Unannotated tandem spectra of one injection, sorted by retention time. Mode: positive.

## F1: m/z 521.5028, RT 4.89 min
- ++ 5 to 20%: 262.167 498.488 507.498 442.480 458.075 451.488 480.994 301.911 489.472 460.910 360.434 390.821 460.500 255.090 367.153 500.493
- +++ 20 to 50%: 261.160
- ++++ over 50%: 260.162

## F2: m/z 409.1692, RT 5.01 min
- +++ 20 to 50%: 409.171 340.212 323.219 357.225 307.225 316.845 334.851 332.860 112.129 214.920 325.877 192.220 177.066 131.120 251.295
- ++++ over 50%: 339.218 321.206 370.880

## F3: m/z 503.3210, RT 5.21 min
- + up to 5%: 321.215
- ++ 5 to 20%: 261.164
- +++ 20 to 50%: 245.169
- ++++ over 50%: 244.167 260.160

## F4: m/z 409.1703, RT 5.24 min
- ++ 5 to 20%: 370.879 357.225 271.929 179.118 209.070 343.716 242.160 260.904 355.152 372.053 268.222
- +++ 20 to 50%: 321.207 322.207 151.000 232.931 323.220
- ++++ over 50%: 409.168 339.215

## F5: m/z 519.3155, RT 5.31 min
- ++ 5 to 20%: 517.235 259.182 67.962 196.906 159.090 215.057 470.154 285.079 295.141 304.124 374.700 432.458 159.071 501.875
- +++ 20 to 50%: 258.179 261.162 258.150
- ++++ over 50%: 260.160

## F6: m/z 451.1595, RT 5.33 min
- ++ 5 to 20%: 341.235 217.068
- +++ 20 to 50%: 332.130 275.066 395.097 181.018 410.174 321.027 433.151 377.084 231.080 313.118 175.013 378.089
- ++++ over 50%: 409.173 331.125 117.009 165.031

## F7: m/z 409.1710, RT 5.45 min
- ++ 5 to 20%: 357.228 322.211 334.854 340.215 370.883 292.900 316.840 365.851 283.915 352.862 358.233 298.774 309.081 373.077
- +++ 20 to 50%: 339.215 321.206 341.230
- ++++ over 50%: 409.169

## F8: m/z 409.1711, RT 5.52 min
- ++ 5 to 20%: 314.856 340.218 325.191 274.144 388.885 316.853 341.233 334.860 286.016 357.219 370.881 199.822 140.172 312.171 395.221
- +++ 20 to 50%: 339.215 321.205
- ++++ over 50%: 409.171

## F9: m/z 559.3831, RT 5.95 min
- + up to 5%: 557.342 432.731 147.062 286.174 507.850 206.822 282.800 286.219
- ++ 5 to 20%: 272.289 273.201 274.176 290.193 298.208 498.477
- +++ 20 to 50%: 289.194 270.182
- ++++ over 50%: 288.192 272.198

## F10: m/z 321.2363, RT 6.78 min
- ++ 5 to 20%: 203.094 183.068 245.109 186.090 209.076 228.104 137.129
- +++ 20 to 50%: 159.064 172.073 199.093 153.021 227.097 210.088 225.112 160.070
- ++++ over 50%: 198.090 185.081 184.072

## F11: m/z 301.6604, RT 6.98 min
- ++ 5 to 20%: 210.087 246.105 167.015 158.995 257.038 191.958 133.994
- +++ 20 to 50%: 263.116 185.082 287.116 185.008 175.059 217.034 283.113
- ++++ over 50%: 209.081 245.102 213.039 227.091

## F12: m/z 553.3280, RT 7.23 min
- + up to 5%: 238.015 305.335 259.092 411.206
- ++ 5 to 20%: 260.161 187.059 358.192 551.344 417.154 253.105 536.316 212.128 315.720
- +++ 20 to 50%: 407.272 211.128 357.184 408.272
- ++++ over 50%: 553.330

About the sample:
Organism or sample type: Pseudomonas aeruginosa
Mass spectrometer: maXis
Sample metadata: method: maXis; extract: crude extract; strain: PAO1
Study: Pseudomonas aeruginosa clinic isolates crude extraction Dataset
